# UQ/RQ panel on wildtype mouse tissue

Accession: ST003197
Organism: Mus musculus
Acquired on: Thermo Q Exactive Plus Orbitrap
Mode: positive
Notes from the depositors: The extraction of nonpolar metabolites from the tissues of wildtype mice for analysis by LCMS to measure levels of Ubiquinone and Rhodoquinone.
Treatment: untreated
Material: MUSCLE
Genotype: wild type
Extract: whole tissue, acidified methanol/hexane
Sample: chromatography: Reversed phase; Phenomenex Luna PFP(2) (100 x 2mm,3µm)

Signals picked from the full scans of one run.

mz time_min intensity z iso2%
743.418 4.59 2.8e4 - -
877.750 4.59 2.7e4 - -
748.526 4.59 2.7e4 - -
639.346 4.59 2.3e4 - -
606.406 4.59 2.3e4 - -
995.679 4.59 2.2e4 - -
794.541 4.59 1.8e4 - -
904.671 4.60 3.5e4 - -
715.438 4.60 2.9e4 - -
646.449 4.60 2.8e4 - -
684.436 4.60 2.3e4 - -
625.610 4.60 2.3e4 - -
638.610 4.60 1.8e4 - -
787.460 4.60 1.6e4 - -
732.426 4.60 1.6e4 - -
727.606 4.61 2.8e4 - -
822.722 4.62 3.7e4 1 -
721.640 4.62 2.0e4 - -
848.752 4.62 2.0e4 - -
662.600 4.63 4.4e4 - -
661.449 4.63 3.4e4 - -
688.626 4.63 2.7e4 - -
642.509 4.63 2.7e4 - -
615.486 4.63 1.9e4 - -
850.684 4.64 4.4e4 - -
971.730 4.64 3.8e4 - -
880.752 4.64 3.3e4 - -
617.501 4.64 3.0e4 - -
860.714 4.64 2.6e4 - -
779.684 4.64 2.4e4 - -
995.694 4.64 1.9e4 - -
754.511 4.64 1.7e4 - -
970.745 4.65 2.5e4 - -
728.609 4.65 2.4e4 - -
644.592 4.66 4.1e4 1 -
629.567 4.66 3.9e4 - -
784.636 4.66 3.1e4 - -
780.542 4.67 2.5e4 - -
625.477 4.67 2.0e4 - -
626.483 4.67 1.7e4 - -
829.602 4.68 3.2e4 - -
807.561 4.68 3.2e4 - -
962.732 4.68 2.9e4 - -
790.557 4.68 2.6e4 - -
779.551 4.68 2.5e4 - -
640.415 4.68 1.8e4 - -
753.954 4.69 3.7e4 - -
743.433 4.69 3.1e4 1 -
862.613 4.69 2.9e4 - -
767.524 4.69 2.5e4 - -
852.697 4.69 2.3e4 - -
717.529 4.69 2.0e4 - -
855.336 4.69 1.8e4 - -
680.238 4.70 4.3e4 - -
706.499 4.70 4.1e4 - -
809.563 4.70 3.9e4 - -
765.380 4.70 3.8e4 - -
973.731 4.70 3.4e4 - -
845.518 4.70 3.0e4 - -
603.446 4.70 2.9e4 - -
811.351 4.70 2.8e4 - -
810.367 4.70 2.7e4 - -
802.494 4.70 2.6e4 - -
985.745 4.70 2.1e4 - -
700.413 4.70 2.1e4 - -
806.565 4.70 1.7e4 - -
988.722 4.70 1.7e4 - -
963.734 4.71 4.2e4 - -
694.478 4.71 3.5e4 - -
800.584 4.71 3.4e4 - -
971.752 4.71 3.4e4 1 -
810.559 4.71 3.4e4 - -
734.664 4.71 3.3e4 - -
646.466 4.71 3.1e4 - -
633.428 4.71 2.7e4 - -
741.570 4.71 2.7e4 - -
848.626 4.71 2.7e4 - -
742.607 4.71 2.2e4 - -
702.621 4.71 2.0e4 - -
735.653 4.71 1.9e4 - -
699.512 4.71 1.6e4 - -
845.638 4.72 4.3e4 - -
963.716 4.72 4.1e4 1 -
965.729 4.72 3.9e4 - -
635.425 4.72 3.6e4 1 -
968.705 4.72 3.2e4 - -
715.451 4.72 2.8e4 - -
643.454 4.72 2.3e4 - -
775.431 4.73 3.1e4 - -
804.594 4.73 2.7e4 - -
823.636 4.73 2.7e4 - -
734.539 4.73 2.1e4 - -
813.604 4.74 4.2e4 - -
959.718 4.74 4.1e4 - -
626.591 4.74 3.9e4 - -
788.610 4.74 3.9e4 - -
622.434 4.74 3.2e4 - -
637.391 4.74 3.1e4 - -
877.620 4.74 2.9e4 - -
794.693 4.74 2.5e4 - -
729.528 4.74 2.4e4 - -
637.538 4.74 2.1e4 - -
878.603 4.74 1.7e4 - -
658.606 4.75 3.6e4 1 -
990.754 4.75 2.2e4 - -
715.559 4.75 1.6e4 - -
624.606 4.78 3.9e4 1 -
627.383 4.78 3.2e4 - -
723.503 4.78 3.1e4 - -
728.590 4.78 2.0e4 - -
778.695 4.78 1.8e4 - -
815.648 4.79 3.9e4 - -
755.574 4.79 3.8e4 - -
781.612 4.79 2.6e4 - -
729.539 4.79 2.4e4 - -
875.620 4.79 2.1e4 - -
876.783 4.79 2.0e4 - -
852.712 4.79 2.0e4 - -
666.637 4.79 2.0e4 1 -
750.667 4.79 1.9e4 - -
638.620 4.79 1.7e4 - -
749.676 4.79 1.7e4 - -
727.601 4.79 1.6e4 - -
658.510 4.80 4.3e4 - -
747.523 4.80 4.0e4 - -
757.602 4.80 3.6e4 - -
705.509 4.80 3.5e4 - -
849.589 4.80 3.2e4 - -
771.625 4.80 3.1e4 - -
786.596 4.80 3.0e4 - -
689.521 4.80 2.7e4 - -
836.746 4.80 2.5e4 - -
758.593 4.80 2.5e4 - -
850.740 4.80 2.4e4 - -
660.507 4.80 2.3e4 - -
767.504 4.80 2.3e4 - -
694.466 4.80 2.2e4 - -
826.702 4.80 2.1e4 - -
753.631 4.80 2.0e4 - -
692.497 4.80 1.9e4 - -
734.550 4.80 1.6e4 - -
721.483 4.81 2.9e4 - -
633.508 4.81 2.2e4 - -
608.579 4.81 2.1e4 - -
900.686 4.82 3.6e4 - -
853.610 4.82 3.4e4 - -
705.506 4.82 3.1e4 - -
854.715 4.82 2.6e4 - -
726.591 4.82 2.6e4 - -
648.626 4.82 2.4e4 - -
633.423 4.82 2.2e4 - -
806.726 4.82 1.9e4 - -
617.426 4.82 1.7e4 - -
985.752 4.82 1.6e4 - -
987.754 4.82 1.6e4 - -
628.383 4.82 1.6e4 - -
972.759 4.83 3.8e4 1 -
879.747 4.83 3.5e4 - -
619.528 4.83 2.7e4 1 -
825.676 4.83 2.6e4 1 -
703.545 4.83 2.3e4 - -
692.651 4.83 1.9e4 - -
965.672 4.84 4.2e4 - -
628.495 4.84 4.0e4 - -
651.553 4.84 3.8e4 1 -
798.669 4.84 3.5e4 - -
672.625 4.84 2.7e4 - -
744.585 4.84 2.6e4 - -
689.506 4.84 2.4e4 - -
816.681 4.84 2.3e4 - -
979.697 4.84 2.3e4 - -
812.692 4.84 1.8e4 - -
659.418 4.84 1.7e4 - -
683.434 4.85 4.3e4 - -
847.625 4.85 4.2e4 - -
760.576 4.85 4.2e4 - -
732.546 4.85 4.0e4 - -
751.508 4.85 3.9e4 - -
797.663 4.85 3.9e4 - -
623.374 4.85 3.8e4 - -
959.717 4.85 3.5e4 - -
731.424 4.85 3.5e4 - -
635.416 4.85 3.1e4 - -
661.440 4.85 3.1e4 - -
956.742 4.85 3.1e4 - -
733.549 4.85 3.0e4 - -
784.634 4.85 2.3e4 - -
826.588 4.85 2.3e4 - -
864.768 4.85 2.3e4 - -
976.749 4.85 2.1e4 - -
739.637 4.85 2.0e4 - -
609.351 4.85 2.0e4 1 -
630.476 4.86 3.3e4 - -
743.579 4.86 2.9e4 - -
609.590 4.86 2.4e4 - -
848.614 4.86 2.2e4 - -
618.417 4.86 2.0e4 - -
711.434 4.86 1.9e4 - -
840.556 4.86 1.8e4 - -
810.675 4.86 1.6e4 - -
846.754 4.86 1.5e4 - -
674.502 4.87 3.2e4 - -
723.496 4.87 3.0e4 - -
716.555 4.87 2.6e4 - -
725.590 4.87 2.2e4 - -
607.527 4.91 4.2e4 - -
692.483 4.91 1.8e4 - -
812.634 4.91 1.7e4 - -
624.592 4.91 1.6e4 - -
783.612 4.92 4.2e4 - -
837.582 4.92 4.1e4 - -
798.678 4.92 3.3e4 - -
904.649 4.92 2.8e4 - -
661.608 4.92 2.8e4 - -
860.716 4.92 2.4e4 - -
717.556 4.92 2.1e4 - -
665.571 4.92 2.1e4 - -
990.732 4.92 2.1e4 - -
832.622 4.92 1.9e4 - -
633.534 4.92 1.9e4 - -
991.712 4.92 1.9e4 - -
640.426 4.92 1.8e4 - -
820.730 4.92 1.7e4 - -
686.632 4.93 2.7e4 1 -
699.511 4.93 2.5e4 - -
782.615 4.93 1.6e4 - -
699.409 4.94 3.4e4 - -
950.677 4.95 3.7e4 - -
851.600 4.95 3.0e4 - -
689.503 4.95 2.7e4 1 108
721.486 4.95 2.7e4 - -
702.530 4.95 2.6e4 - -
768.619 4.95 2.3e4 - -
810.669 4.95 1.9e4 - -
854.602 4.95 1.9e4 - -
718.666 4.95 1.8e4 1 48
981.710 4.95 1.6e4 - -
701.513 4.96 2.8e4 - -
680.585 4.96 2.6e4 - -
726.601 4.96 2.0e4 - -
686.543 4.96 1.8e4 1 -
711.563 4.96 1.7e4 - -
683.444 4.97 4.4e4 - -
609.598 4.97 2.6e4 - -
703.532 4.97 1.9e4 - -
930.700 4.98 4.4e4 - -
954.733 4.98 4.2e4 - -
864.631 4.98 4.0e4 - -
827.597 4.98 4.0e4 - -
853.590 4.98 3.6e4 - -
666.467 4.98 3.5e4 - -
824.680 4.98 3.5e4 - -
828.628 4.98 3.5e4 - -
971.734 4.98 3.1e4 - -
633.430 4.98 3.0e4 - -
809.563 4.98 2.7e4 - -
970.724 4.98 2.7e4 - -
878.764 4.98 2.7e4 - -
608.588 4.98 2.7e4 - -
735.512 4.98 2.5e4 - -
651.456 4.98 2.3e4 - -
810.564 4.98 2.3e4 - -
630.471 4.98 2.2e4 - -
805.559 4.98 2.1e4 - -
843.597 4.98 2.0e4 - -
612.352 4.98 2.0e4 - -
875.629 4.98 1.7e4 - -
852.592 4.98 1.6e4 - -
847.627 4.99 3.5e4 - -
800.571 4.99 3.4e4 - -
874.779 4.99 3.2e4 1 65
823.644 4.99 2.9e4 - -
873.753 4.99 2.6e4 - -
948.673 4.99 2.4e4 - -
667.418 4.99 2.3e4 - -
617.600 4.99 2.3e4 - -
653.640 4.99 2.2e4 - -
704.516 4.99 2.2e4 - -
759.586 5.00 4.2e4 - -
796.671 5.00 4.0e4 - -
803.611 5.00 3.9e4 - -
829.619 5.00 3.9e4 1 -
635.418 5.00 3.7e4 - -
959.715 5.00 3.6e4 - -
993.696 5.00 3.3e4 1 67
879.756 5.00 3.1e4 - -
844.729 5.00 3.1e4 - -
795.550 5.00 3.0e4 - -
812.644 5.00 3.0e4 - -
743.437 5.00 2.8e4 - -
744.578 5.00 2.7e4 - -
890.795 5.00 2.5e4 - -
660.510 5.00 2.1e4 - -
848.766 5.00 2.0e4 - -
684.433 5.00 1.9e4 - -
806.562 5.00 1.8e4 - -
836.733 5.00 1.7e4 - -
732.425 5.00 1.7e4 - -
976.737 5.00 1.5e4 - -
788.598 5.01 3.9e4 1 -
761.582 5.01 3.6e4 - -
626.582 5.01 3.2e4 - -
766.531 5.01 3.0e4 - -
642.596 5.01 2.9e4 - -
661.459 5.01 2.8e4 - -
716.547 5.01 2.4e4 - -
609.359 5.01 1.9e4 - -
621.544 5.02 3.9e4 1 -
792.691 5.02 3.9e4 - -
758.476 5.02 3.4e4 - -
674.634 5.02 2.8e4 1 -
703.415 5.02 2.5e4 - -
614.483 5.02 2.5e4 - -
745.601 5.02 2.4e4 - -
983.280 5.02 2.3e4 - -
834.751 5.02 2.2e4 - -
762.564 5.02 2.1e4 - -
727.589 5.02 1.7e4 - -
766.653 5.03 3.6e4 1 -
980.280 5.03 3.6e4 - -
667.401 5.03 2.7e4 - -
664.665 5.03 1.6e4 1 -
746.574 5.05 1.7e4 - -
981.282 5.07 3.3e4 1 -
811.590 5.08 3.2e4 - -
836.757 5.08 2.2e4 - -
765.520 5.08 2.0e4 - -
818.596 5.08 1.9e4 - -
854.735 5.08 1.9e4 - -
782.598 5.08 1.6e4 - -
991.744 5.08 1.6e4 - -
727.462 5.09 3.8e4 - -
965.717 5.09 3.5e4 - -
800.578 5.09 2.8e4 - -
830.630 5.09 2.7e4 - -
743.551 5.09 2.3e4 - -
981.698 5.09 2.0e4 - -
807.557 5.09 1.9e4 - -
735.501 5.09 1.8e4 - -
622.621 5.10 4.1e4 1 -
748.538 5.10 2.7e4 - -
630.482 5.10 2.3e4 - -
733.553 5.10 2.3e4 1 -
633.510 5.10 2.0e4 - -
834.592 5.10 1.8e4 - -
875.638 5.10 1.6e4 - -
818.475 5.11 3.8e4 - -
961.715 5.11 3.7e4 - -
747.525 5.11 3.6e4 - -
729.535 5.11 3.6e4 - -
755.558 5.11 3.3e4 1 -
688.526 5.11 3.3e4 - -
730.554 5.11 3.3e4 - -
751.504 5.11 3.3e4 - -
797.545 5.11 2.9e4 - -
721.487 5.11 2.8e4 - -
761.573 5.11 2.7e4 - -
705.514 5.11 2.6e4 - -
795.634 5.11 2.5e4 - -
777.578 5.11 2.4e4 - -
831.635 5.11 2.4e4 - -
632.481 5.11 2.3e4 - -
651.448 5.11 2.3e4 - -
775.447 5.11 2.3e4 - -
618.419 5.11 2.2e4 - -
608.578 5.11 2.2e4 - -
629.607 5.11 2.2e4 - -
689.505 5.11 2.1e4 - -
703.407 5.11 2.0e4 - -
717.553 5.11 1.7e4 - -
606.413 5.11 1.6e4 - -
877.751 5.11 1.6e4 - -
644.602 5.11 1.6e4 - -
793.558 5.12 4.1e4 - -
627.384 5.12 2.9e4 - -
948.680 5.12 2.4e4 - -
809.555 5.12 2.4e4 - -
606.617 5.12 2.4e4 - -
750.511 5.12 2.2e4 - -
966.758 5.13 2.3e4 - -
753.501 5.14 4.3e4 - -
818.449 5.14 3.6e4 - -
788.600 5.14 3.5e4 - -
727.468 5.14 3.4e4 - -
880.636 5.14 3.4e4 - -
786.600 5.14 3.4e4 - -
825.568 5.14 3.0e4 - -
769.595 5.14 2.9e4 - -
650.437 5.14 2.8e4 - -
836.730 5.14 2.7e4 - -
964.720 5.14 2.6e4 - -
723.484 5.14 2.6e4 - -
746.559 5.14 2.5e4 - -
622.442 5.14 2.5e4 - -
972.737 5.14 2.4e4 - -
609.352 5.14 2.4e4 - -
877.616 5.14 2.3e4 - -
781.616 5.14 2.2e4 - -
668.638 5.14 1.9e4 - -
854.589 5.14 1.9e4 - -
